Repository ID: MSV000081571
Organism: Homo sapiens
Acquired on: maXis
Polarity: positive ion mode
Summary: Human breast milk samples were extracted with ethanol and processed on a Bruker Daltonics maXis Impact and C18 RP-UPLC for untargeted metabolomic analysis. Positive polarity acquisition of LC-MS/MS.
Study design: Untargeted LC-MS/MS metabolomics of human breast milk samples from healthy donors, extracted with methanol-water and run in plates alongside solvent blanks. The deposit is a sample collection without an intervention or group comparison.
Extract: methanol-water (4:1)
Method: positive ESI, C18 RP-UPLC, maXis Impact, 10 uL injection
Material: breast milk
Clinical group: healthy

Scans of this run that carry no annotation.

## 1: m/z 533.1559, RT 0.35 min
mass/charge: 170.0333,182.0330,191.0382,200.0436,254.0550,261.0269,263.0598,272.0658,279.0397,281.0692,321.0493,323.0826,344.0851,353.0914,362.0956,363.0636,363.1024,381.0666
Abund: 6.67,24.10,37.21,29.37,4.83,10.01,20.03,42.29,9.22,26.83,14.81,3.84,14.61,36.96,100.00,3.99,9.03,5.50

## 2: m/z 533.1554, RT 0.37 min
mass/charge: 182.0311,191.0383,200.0443,251.0566,261.0288,263.0586,272.0643,279.0361,281.0704,321.0502,332.0844,344.0861,353.0905,355.0930,362.0959,363.0586,363.0964,381.0701
Abund: 16.41,45.68,23.79,3.36,8.76,20.64,52.49,9.47,23.46,12.56,4.20,16.50,37.65,3.19,100.00,5.88,9.58,4.71

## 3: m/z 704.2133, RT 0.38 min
mass/charge: 145.0485,163.0591,325.1123,353.0915,362.0963,365.1049,366.1078
Abund: 3.21,10.06,4.44,5.37,32.52,100.00,6.80

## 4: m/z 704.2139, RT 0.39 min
mass/charge: 145.0481,163.0592,272.0652,325.1133,353.0899,362.0964,365.1051,366.1088
Abund: 3.54,11.76,3.12,4.32,4.67,32.67,100.00,5.00

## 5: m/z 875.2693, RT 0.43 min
mass/charge: 353.0905,362.0959,363.0984,533.1546
Abund: 4.10,100.00,7.48,13.51

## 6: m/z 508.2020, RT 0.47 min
mass/charge: 103.0527,120.0793,121.0853,131.0475,145.0487,149.0571,163.0573,166.0852,167.0529,167.0898,264.0675,279.0336,353.0985,354.1024,365.1064
Abund: 7.42,100.00,10.16,4.83,6.90,4.52,6.00,92.38,3.34,13.76,3.52,3.02,3.18,3.57,24.18

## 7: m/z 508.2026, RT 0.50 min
mass/charge: 120.0799,121.0825,149.0590,166.0848,167.0896,365.1053
Abund: 100.00,6.43,5.64,76.32,5.05,17.36

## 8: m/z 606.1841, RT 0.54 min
mass/charge: 182.0307,191.0381,192.0353,200.0389,255.0674,263.0553,264.0685,272.0623,276.1406,281.0668,296.9850,353.0919,362.0950,363.1021,365.1077,435.1257,436.1283,437.1312
Abund: 17.15,42.48,7.14,11.94,8.63,21.13,16.65,15.21,7.52,29.32,8.13,45.58,100.00,19.86,8.63,27.98,15.04,7.24

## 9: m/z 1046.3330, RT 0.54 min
mass/charge: 163.0600,325.1118,343.1192,362.0972,363.0993,364.0950,365.1093,533.1544,533.6570,534.1611
Abund: 4.28,6.94,4.20,100.00,4.75,3.42,15.78,46.75,18.05,8.42

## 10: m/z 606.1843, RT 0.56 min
mass/charge: 152.0554,191.0344,200.0428,209.0471,263.0611,264.0709,272.0623,276.1483,281.0665,283.0743,304.0921,321.0466,344.0796,353.0886,362.0960,363.0950,365.0971,435.1247
Abund: 8.73,24.00,10.74,10.09,10.61,30.98,22.06,8.86,17.59,8.73,8.92,26.12,11.71,64.11,100.00,20.25,11.71,70.85

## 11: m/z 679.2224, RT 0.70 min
mass/charge: 279.0353,291.0197,303.3746,337.0534,337.1106,346.1044,346.9277,354.0443,365.0373,365.1039,366.1071,385.0887,394.0781,444.2471,448.9948,452.9083,466.5239,532.9957
Abund: 11.61,6.23,5.94,6.06,9.87,7.18,5.27,6.56,6.34,100.00,12.67,7.97,6.90,5.10,5.66,5.16,5.72,5.72

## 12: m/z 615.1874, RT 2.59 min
mass/charge: 138.0510,279.0960,301.0731,337.1029,338.1028,371.0605,401.9034,414.8228
Abund: 3.05,4.86,30.47,100.00,14.87,4.62,3.54,3.05

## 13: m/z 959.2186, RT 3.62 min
mass/charge: 143.1174,183.1488,184.1499,189.1220,211.1442,286.1747,287.1815,385.2401,825.8643,830.3730,858.3929,858.9008,888.1714
Abund: 3.65,18.85,3.28,4.43,25.05,100.00,19.81,3.63,3.20,3.68,4.54,3.93,4.14

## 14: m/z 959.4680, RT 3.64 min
mass/charge: 183.1474,184.1496,189.1198,211.1424,286.1767,287.1816,385.2425,729.3536,729.3964,830.3983,840.0380,858.3961,858.8899,859.4073
Abund: 21.00,6.57,5.89,28.05,100.00,15.53,3.60,5.03,3.01,3.68,3.34,9.55,7.05,3.81

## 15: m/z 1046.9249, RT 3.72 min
mass/charge: 157.1303,183.1489,184.1594,185.1266,192.0688,211.1402,212.1410,286.1754,287.1813,386.2457,635.8218,645.9036,771.7272,779.6359,792.8884,909.8440,1024.2493,1032.1088
Abund: 7.15,10.41,6.51,7.47,5.62,21.64,5.75,100.00,9.77,6.64,5.75,7.47,6.13,5.49,5.55,5.94,6.07,6.77

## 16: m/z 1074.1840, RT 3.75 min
mass/charge: 183.1478,195.0925,211.1399,286.1749,287.1974,385.2381,712.8567,743.7964,800.3730,807.0871,812.3524,844.7068,902.7184,932.8907,939.7749,946.0978,978.8200,980.2688
Abund: 26.12,6.07,19.31,100.00,5.52,5.77,5.92,6.37,5.67,6.77,7.27,5.58,5.67,5.13,5.43,5.28,5.28,5.18

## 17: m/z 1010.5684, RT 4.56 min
mass/charge: 169.1367,183.1505,197.1286,205.1173,211.1430,280.1634,282.1839,298.1732,325.1864,396.2231,413.7277,426.2318,509.3098,572.3284,572.8303,622.3910,729.3977,862.4770
Abund: 40.11,30.52,59.57,80.52,52.10,47.78,32.57,33.01,100.00,53.22,37.84,43.99,43.51,49.10,51.07,47.66,34.72,38.79

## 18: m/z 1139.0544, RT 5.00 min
mass/charge: 136.0737,183.1492,197.1260,198.1225,204.0854,211.1447,226.1181,226.1564,323.1723,339.2021,341.1833,408.2571,436.2510,598.3087,599.3000,624.3685,698.3708,721.4111
Abund: 15.52,17.11,13.57,15.89,13.53,40.04,100.00,14.01,24.67,16.63,26.42,14.25,30.64,21.57,15.08,20.31,14.29,16.09

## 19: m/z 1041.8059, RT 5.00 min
mass/charge: 110.0707,115.0879,183.1484,198.1232,211.1432,226.1172,226.1537,323.1715,327.1680,354.1741,366.1426,436.2523,453.2464,507.2209,511.2831,598.2980,624.3700,697.3615
Abund: 22.88,20.14,83.98,29.05,56.25,100.00,26.59,40.06,19.32,32.10,19.48,40.06,38.26,19.62,21.46,24.17,19.30,19.25

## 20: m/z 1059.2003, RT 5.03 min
mass/charge: 181.0976,183.1483,198.1201,211.1433,226.1185,282.1760,309.1567,323.1702,327.1642,354.1775,436.2572,453.2477,470.2382,487.2750,511.2923,598.3032,624.3661,729.3956
Abund: 21.78,48.54,20.51,65.82,100.00,17.19,21.73,46.07,22.53,33.84,28.20,21.78,28.52,18.36,20.69,18.85,22.27,15.08

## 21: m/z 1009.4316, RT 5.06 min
mass/charge: 115.0848,183.1484,198.1226,211.1433,226.1179,227.1183,323.1708,327.1640,341.1818,354.1728,408.2614,436.2542,453.2422,507.2213,598.2968,624.3703,640.3785,905.4939
Abund: 10.27,46.19,14.67,26.68,100.00,14.64,22.72,10.30,32.37,17.00,10.72,24.43,12.10,12.13,12.23,14.62,12.68,10.69

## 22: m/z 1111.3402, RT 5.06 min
mass/charge: 169.1007,169.1329,171.1112,183.1495,197.1284,198.1257,211.1439,212.1463,226.1157,268.1660,323.1637,339.2008,354.1798,410.2334,436.2500,437.2563,624.3724,1059.6139
Abund: 16.24,21.95,17.29,42.63,16.59,36.35,38.67,23.07,100.00,17.29,17.43,26.32,19.34,21.11,41.36,14.54,15.32,21.39

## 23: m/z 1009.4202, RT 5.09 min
mass/charge: 115.0847,183.1489,198.1240,211.1424,226.1177,227.1201,323.1719,324.1604,327.1662,339.2060,341.1801,342.1826,410.2365,436.2540,470.2492,511.2885,598.2977,905.4863
Abund: 19.12,49.02,17.22,41.94,100.00,15.12,25.00,12.54,16.69,16.60,26.39,12.88,15.91,28.59,14.95,17.87,20.83,12.95

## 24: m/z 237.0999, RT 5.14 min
mass/charge: 110.9751,120.9771,161.0011,178.1200,183.0671,184.0735,192.8867,201.0763,219.0920,219.1776,220.0931,237.0985
Abund: 2.37,2.12,2.33,2.71,14.40,2.60,2.53,11.08,21.29,2.23,3.44,100.00

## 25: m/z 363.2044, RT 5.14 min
mass/charge: 183.0669,201.0794,219.0907,237.0999,238.1036,239.1009,255.1109,363.1992
Abund: 6.32,12.99,21.80,100.00,8.72,3.27,9.55,4.14

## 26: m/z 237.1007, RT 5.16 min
mass/charge: 71.9527,97.9680,100.9932,105.0298,129.0057,130.8806,135.9801,146.9987,155.0230,155.0431,183.0657,184.0730,199.1000,201.0777,215.0240,219.0871,225.0656,237.1002
Abund: 2.95,4.21,4.27,4.50,3.87,2.78,2.81,4.14,3.24,3.78,16.32,9.04,2.71,15.22,3.24,29.10,2.85,100.00

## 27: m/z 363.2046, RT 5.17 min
mass/charge: 106.0362,131.0096,160.0674,170.9979,183.0687,201.0751,219.0879,237.0991,238.1044,255.1133,274.9802,279.1240,305.0896,306.8968,307.0073,308.9987,339.2179,361.0780
Abund: 4.17,4.98,3.68,5.86,6.59,9.12,18.58,100.00,4.90,21.03,3.60,5.48,3.45,3.68,4.86,4.98,4.56,4.10

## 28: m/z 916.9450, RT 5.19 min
mass/charge: 183.1494,198.1219,211.1426,217.1319,226.1172,245.1272,252.1069,323.1717,327.1637,339.2008,354.1766,436.2499,507.2193,511.2884,624.3731,640.3631,697.3702,753.4355
Abund: 69.87,30.05,55.86,16.76,100.00,23.06,19.17,53.42,22.30,21.66,28.00,34.67,16.11,17.96,31.18,23.28,20.31,18.80

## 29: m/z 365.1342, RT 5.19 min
mass/charge: 169.9933,201.0104,201.0775,202.9108,216.9460,219.0878,220.0948,229.2063,230.8747,236.9608,237.0981,238.1057,251.9395,255.1136,258.9826,293.1239,293.1686,330.1193
Abund: 8.26,6.35,31.40,5.57,6.88,30.81,7.08,6.42,6.62,6.62,100.00,13.04,6.16,8.65,6.16,7.28,6.82,6.09

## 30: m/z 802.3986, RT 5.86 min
mass/charge: 122.0592,141.0996,152.0737,211.1347,220.0374,250.0480,263.2317,268.0504,286.0641,337.2748,338.2758,339.2802,379.9785,389.0401,466.1317,556.3052,557.3114,622.3373
Abund: 3.17,4.08,3.07,3.31,27.81,4.10,3.09,4.75,4.65,100.00,21.35,4.68,3.21,3.02,5.95,12.26,3.19,3.19

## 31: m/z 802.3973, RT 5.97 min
mass/charge: 106.0637,122.0585,152.0695,170.0789,188.0908,220.0364,294.0706,337.2731,338.2766,538.2932,539.2922,556.3021,557.3056,558.3137,586.3135,604.3203,766.3799,802.3977
Abund: 4.53,12.06,25.39,8.00,5.08,11.98,11.98,100.00,25.51,21.24,9.02,95.26,30.64,6.56,15.33,6.29,8.22,8.00

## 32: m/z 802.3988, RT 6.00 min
mass/charge: 140.0708,152.0680,188.0902,220.0365,337.2720,338.2733,350.1473,478.2899,538.2914,539.2990,556.3021,557.3053,558.3073,586.3126,587.3097,604.3173,640.3517,802.3940
Abund: 12.72,16.98,9.52,16.86,100.00,19.91,4.30,7.49,18.86,6.29,76.46,24.66,4.16,12.68,6.62,8.27,4.60,7.85

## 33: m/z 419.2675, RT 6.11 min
mass/charge: 211.0998,229.1100,247.1214,248.1261,265.1317,266.1344,283.1414,419.2668
Abund: 11.16,17.41,52.73,5.45,100.00,9.80,10.52,3.34

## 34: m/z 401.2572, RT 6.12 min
mass/charge: 211.1006,229.1107,247.1208,248.1221,249.1544,265.1320,266.1358,283.1429
Abund: 10.91,15.53,56.40,3.02,6.25,100.00,11.08,15.12

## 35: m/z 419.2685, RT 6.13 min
mass/charge: 211.0988,229.1108,247.1202,248.1239,265.1315,266.1328,283.1422,419.2689
Abund: 13.73,23.24,65.48,8.10,100.00,8.70,12.23,3.43

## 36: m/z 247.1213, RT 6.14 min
mass/charge: 99.0141,105.0785,117.0714,125.0830,131.0064,132.9634,151.0293,157.0139,167.0204,168.1250,184.1907,207.0721,208.9747,209.0335,211.0987,213.1316,229.1100,247.1213
Abund: 7.41,5.44,7.61,5.64,5.58,7.00,5.64,6.67,5.64,7.48,5.37,5.51,6.80,6.80,37.11,7.00,41.94,100.00

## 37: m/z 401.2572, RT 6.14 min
mass/charge: 211.1013,229.1110,247.0860,247.1214,248.1258,249.1524,265.1315,266.1347,283.1436
Abund: 19.10,18.10,3.44,58.79,5.15,10.69,100.00,6.44,11.41

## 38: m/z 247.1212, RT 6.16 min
mass/charge: 86.9790,97.9684,110.9807,128.9784,134.0724,135.0040,144.9891,148.0856,160.0528,163.0206,176.0214,186.8245,190.0812,195.1211,211.0991,213.1370,229.1105,247.1196
Abund: 7.51,10.67,11.19,7.21,6.01,7.67,6.54,8.87,9.17,7.21,7.14,6.01,6.38,11.57,20.36,6.54,10.14,100.00

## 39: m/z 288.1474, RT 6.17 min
mass/charge: 130.9992,148.9638,206.1901,211.0993,229.1074,247.1213,265.1317,266.1321,283.1474
Abund: 3.02,3.93,4.38,10.02,16.43,42.99,100.00,16.27,5.58

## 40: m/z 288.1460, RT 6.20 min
mass/charge: 97.9794,136.9297,146.9965,163.1114,167.1416,174.9830,176.9819,201.0238,211.0977,212.0996,229.1091,247.1204,248.1245,258.9478,263.0906,265.1297,266.1371,283.1428
Abund: 4.18,3.23,3.29,3.36,5.00,3.69,3.36,3.39,11.62,4.12,17.22,56.05,14.69,5.10,3.69,100.00,7.08,13.04

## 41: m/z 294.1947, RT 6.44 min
mass/charge: 83.0857,100.9890,112.0276,131.0023,149.0120,151.1084,152.0208,167.0214,203.1101,223.0480,239.1330,240.1392,257.1422,257.1815,257.2076,273.1369,275.1523,276.1561
Abund: 5.17,4.74,17.30,26.12,60.35,4.91,5.13,56.74,6.70,25.56,26.95,5.82,29.81,4.74,5.69,6.17,100.00,17.04

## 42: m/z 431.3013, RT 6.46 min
mass/charge: 95.0861,112.0264,121.0319,130.9993,149.0095,167.0199,185.0330,203.1098,223.0486,239.1293,257.1411,257.2110,275.1513,276.1529,293.1613,294.1909,331.1820,349.1892
Abund: 12.24,15.72,11.86,33.28,28.74,65.09,11.29,31.91,90.97,15.76,40.97,19.70,100.00,13.62,40.67,39.28,63.72,91.50

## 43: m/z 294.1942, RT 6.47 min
mass/charge: 112.0262,119.0016,131.0021,149.0116,167.0212,185.0321,201.1823,223.0480,239.1318,240.1339,241.1239,257.1411,257.2161,265.1312,271.1041,273.1378,275.1528,276.1724
Abund: 7.96,10.11,28.25,54.00,48.51,13.27,9.35,17.49,29.57,12.26,8.34,60.01,7.83,7.83,10.05,8.28,100.00,8.91

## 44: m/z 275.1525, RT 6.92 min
mass/charge: 95.0829,106.0630,146.9930,148.9006,151.0445,163.0240,187.0277,206.1064,224.1602,239.1334,239.2001,240.1373,255.1685,257.1417,258.1461,259.1365,259.1783,275.1514
Abund: 1.60,1.26,1.23,1.10,1.60,1.38,1.18,1.17,1.11,22.02,1.08,2.67,1.42,30.32,4.70,2.55,1.95,100.00

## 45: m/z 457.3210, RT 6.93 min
mass/charge: 239.1312,257.1409,275.1528,276.1573,277.1848,293.1622,294.1667,311.1738
Abund: 14.87,25.54,100.00,13.45,5.31,49.05,6.56,7.30

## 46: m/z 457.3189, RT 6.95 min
mass/charge: 239.1311,257.1417,258.1447,275.1526,276.1560,277.1853,293.1625,294.1676,311.1720
Abund: 16.61,22.55,3.91,100.00,11.17,4.58,48.78,6.32,4.99

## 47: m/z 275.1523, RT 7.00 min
mass/charge: 84.9577,97.9667,110.9726,117.0676,140.1115,149.0284,151.0272,169.0274,215.1082,219.0923,223.1557,231.1123,239.1308,240.1382,257.1403,257.2257,258.1467,275.1532
Abund: 1.15,1.28,1.73,1.37,1.13,1.21,1.27,1.07,1.45,1.09,2.90,1.24,20.96,2.74,24.61,2.48,4.87,100.00

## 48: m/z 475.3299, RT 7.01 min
mass/charge: 239.1301,257.1442,275.1523,276.1578,277.1590,293.1633,294.1690,311.1729
Abund: 15.77,14.71,100.00,8.31,4.02,41.38,5.55,4.46

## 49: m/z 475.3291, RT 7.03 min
mass/charge: 239.1290,257.1411,275.1524,276.1540,293.1620,294.1686,311.1744
Abund: 15.78,22.42,100.00,16.17,40.45,3.86,5.91

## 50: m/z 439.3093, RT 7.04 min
mass/charge: 239.1301,257.1432,275.1519,276.1566,293.1633,294.1664,311.1720
Abund: 9.89,21.56,100.00,8.89,34.91,4.69,3.81

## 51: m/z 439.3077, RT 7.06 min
mass/charge: 140.0657,147.0357,193.0032,193.0727,225.0324,239.1300,257.1413,258.1453,262.0397,275.1064,275.1539,276.1529,281.2471,293.1642,294.1667,298.1620,311.1773,322.3102
Abund: 3.15,3.03,3.09,3.31,3.03,16.31,46.75,4.28,3.03,3.31,100.00,14.18,3.03,47.71,7.37,3.82,7.15,3.21

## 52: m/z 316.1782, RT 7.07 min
mass/charge: 105.0344,149.0588,239.1304,257.1417,258.1452,275.1531,276.1540,277.1826,293.1627,294.1645,311.1728
Abund: 6.70,19.31,15.47,23.96,4.99,100.00,17.31,5.84,40.01,12.40,3.64

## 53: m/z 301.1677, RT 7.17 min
mass/charge: 98.9809,99.0904,110.9778,128.9617,146.9935,150.9721,156.9904,165.0069,199.0253,233.0937,265.1454,266.1509,275.1593,279.1145,281.1108,283.1591,284.1590,301.1691
Abund: 2.31,1.71,3.74,2.20,1.88,2.01,1.95,4.69,1.80,1.76,23.85,5.20,4.74,1.80,2.62,52.49,11.80,100.00

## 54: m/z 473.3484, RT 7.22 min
mass/charge: 112.0268,131.0001,149.0100,167.0203,217.1258,223.0490,267.1621,285.1735,285.2433,303.1842,304.1864,321.1920,322.2262,322.7323,323.2239,359.2096,360.2166,377.2202
Abund: 33.45,33.94,30.00,39.40,47.90,81.88,26.66,41.50,13.54,100.00,17.33,22.27,44.24,10.09,8.90,55.18,10.44,31.10

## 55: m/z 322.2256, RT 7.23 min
mass/charge: 95.0845,103.0267,112.9907,131.0007,137.0138,137.0665,149.0130,153.0027,167.0217,185.0331,211.2043,223.0482,267.1619,285.1730,285.2393,303.1849,303.3089,304.1917
Abund: 5.50,4.89,7.40,21.11,6.51,5.86,28.15,6.29,29.22,4.78,4.96,11.83,24.58,30.98,5.61,100.00,8.98,23.33

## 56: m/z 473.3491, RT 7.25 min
mass/charge: 95.0842,112.0296,131.0025,149.0119,167.0245,211.2018,217.1291,223.0461,267.1624,285.1762,285.2426,303.1833,304.1832,321.1949,322.2163,359.2119,377.2213,379.2145
Abund: 13.66,22.28,21.52,24.00,50.39,15.38,34.84,45.73,35.72,29.93,14.14,100.00,20.62,19.03,31.03,60.06,47.51,10.07

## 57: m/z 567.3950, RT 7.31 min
mass/charge: 239.1325,265.1747,266.1536,267.1615,268.1672,283.1556,285.1723,293.1269,301.1695,303.1855,304.1880,321.1927,322.1978,339.2048,341.2014,354.2160,359.2123,567.3953
Abund: 5.70,5.50,5.20,31.79,7.32,36.47,35.86,7.42,51.71,100.00,12.77,18.66,8.33,5.95,11.86,5.85,8.98,35.62

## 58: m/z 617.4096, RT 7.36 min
mass/charge: 132.9886,211.0654,215.0559,228.0253,267.1574,304.9594,305.0497,315.1643,316.1713,333.1721,334.1734,337.1025,357.1940,375.2366,427.3161,477.9990,540.0044,543.3829
Abund: 11.34,10.25,9.66,11.15,12.82,11.15,10.65,100.00,33.52,29.00,20.41,19.23,11.64,11.64,10.36,20.21,19.92,9.96

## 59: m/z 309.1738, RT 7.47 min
mass/charge: 97.9657,133.1042,160.1107,171.0112,174.9899,185.0095,195.0536,200.8572,205.0060,218.8699,221.1033,239.0902,243.0852,253.1059,275.1429,291.1599,294.1541,309.1741
Abund: 7.02,7.64,6.45,18.24,5.76,6.89,7.39,8.83,5.70,11.03,9.59,8.46,6.39,7.14,7.58,35.03,6.77,100.00

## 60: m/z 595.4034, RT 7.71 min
mass/charge: 317.1782,318.1819,335.1885,336.1929
Abund: 64.40,13.09,100.00,20.35

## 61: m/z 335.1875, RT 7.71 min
mass/charge: 131.0002,140.9840,149.0108,151.0038,153.9946,165.0040,170.9916,174.9899,185.0079,189.0052,199.0266,203.0258,215.0217,281.1022,317.1783,318.1812,333.1505,335.1894
Abund: 9.88,9.74,8.93,11.40,9.88,10.41,8.58,29.22,10.13,29.64,8.15,9.17,8.08,11.93,69.97,24.60,8.54,100.00

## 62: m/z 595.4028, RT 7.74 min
mass/charge: 317.1778,318.1820,335.1890,336.1900,353.1978
Abund: 70.70,15.71,100.00,15.84,4.65

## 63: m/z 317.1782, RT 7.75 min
mass/charge: 95.0910,105.0334,110.9792,136.1104,140.0837,147.0043,149.0571,165.0067,168.1017,175.0237,185.0428,199.0593,213.1251,221.0668,235.8770,245.1023,280.1402,317.1776
Abund: 6.34,17.50,8.72,6.34,7.09,6.21,29.30,16.87,11.17,9.35,9.03,6.71,6.46,6.34,6.21,14.55,6.71,100.00

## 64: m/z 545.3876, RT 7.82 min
mass/charge: 166.9544,173.0149,181.0413,184.0724,317.1770,318.1867,319.1844,319.2204,335.1895,336.1895,337.1929,350.7693,353.2000
Abund: 3.98,3.15,3.01,4.24,59.18,11.32,4.27,4.81,100.00,14.47,4.81,3.90,4.70

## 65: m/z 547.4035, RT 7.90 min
mass/charge: 293.1777,294.1837,311.1895,312.1917,329.2002,330.2040
Abund: 32.45,8.22,99.95,18.12,100.00,17.47

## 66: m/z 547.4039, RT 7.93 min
mass/charge: 293.1783,294.1804,311.1902,311.2612,312.1902,329.2005,330.2039,331.2014,334.2159,347.2053,367.1910,373.2104,411.3163
Abund: 23.82,7.80,100.00,3.06,14.43,64.45,12.66,3.94,3.64,3.44,4.11,3.21,3.26

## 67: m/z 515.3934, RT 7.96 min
mass/charge: 112.0289,149.0119,167.0201,223.0477,231.1409,240.1514,295.1971,296.1978,313.2006,313.2657,331.2143,332.2154,349.2223,350.2558,350.7520,387.2417,388.2395,405.2523
Abund: 18.70,16.60,18.16,39.16,37.45,10.19,14.55,10.03,37.23,10.19,100.00,14.06,12.66,55.08,17.35,46.31,11.67,20.09

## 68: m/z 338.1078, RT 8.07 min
mass/charge: 140.9843,142.9783,142.9994,153.0231,157.0155,165.0113,169.0172,170.9928,174.9889,176.9852,183.0329,185.0087,187.0044,189.0054,191.0007,199.0268,215.0215,319.1936
Abund: 47.11,36.94,45.00,24.40,30.99,24.19,53.72,50.66,93.55,22.98,23.08,52.23,24.77,100.00,36.32,35.00,25.35,65.00

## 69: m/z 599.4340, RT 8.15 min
mass/charge: 319.1965,320.2001,337.2057,338.2103,355.2151
Abund: 29.47,4.68,100.00,19.41,22.71

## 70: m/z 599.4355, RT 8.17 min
mass/charge: 319.1945,337.2043,338.2061,355.2176
Abund: 31.25,100.00,16.72,17.25

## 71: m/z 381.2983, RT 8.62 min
mass/charge: 130.9985,140.9855,142.9979,151.0054,153.0210,157.0163,167.0359,170.9953,171.0286,174.9892,176.9849,181.0515,185.0090,189.0047,191.0013,195.0670,199.0267,203.0205
Abund: 22.47,24.96,40.33,24.08,37.11,41.50,39.36,59.03,22.86,96.58,31.45,31.20,83.30,100.00,27.05,35.30,40.87,43.09

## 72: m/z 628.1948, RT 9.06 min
mass/charge: 223.0630,224.0665,225.0421,239.0940,281.0537,285.0092,299.0599,300.0648,303.0211,341.0228,355.0701,356.0728,357.0667,359.0324,360.0297,361.0212,371.0949,429.0902
Abund: 51.76,13.54,28.98,11.08,11.67,50.39,43.80,10.72,17.02,14.67,100.00,23.73,19.51,30.76,10.78,10.57,14.07,10.57

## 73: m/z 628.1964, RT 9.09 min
mass/charge: 223.0627,225.0416,268.9762,281.0496,285.0123,286.0113,299.0624,300.0589,301.0652,303.0232,355.0704,356.0742,357.0633,359.0273,371.1011,372.1065,373.0883,429.0924
Abund: 51.71,26.59,8.97,10.35,26.95,10.75,38.60,11.15,13.15,9.41,100.00,21.85,17.41,15.01,10.13,12.16,13.59,12.74

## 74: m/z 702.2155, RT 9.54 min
mass/charge: 167.0567,184.0730,223.0640,225.0451,281.0535,285.0080,299.0633,300.0632,303.0219,341.0182,355.0703,356.0733,357.0689,359.0280,360.0278,371.1044,373.0852,429.0888
Abund: 13.42,69.14,53.32,27.59,12.79,32.98,68.26,15.33,9.97,17.00,100.00,44.70,20.12,49.93,13.77,25.44,17.27,23.97
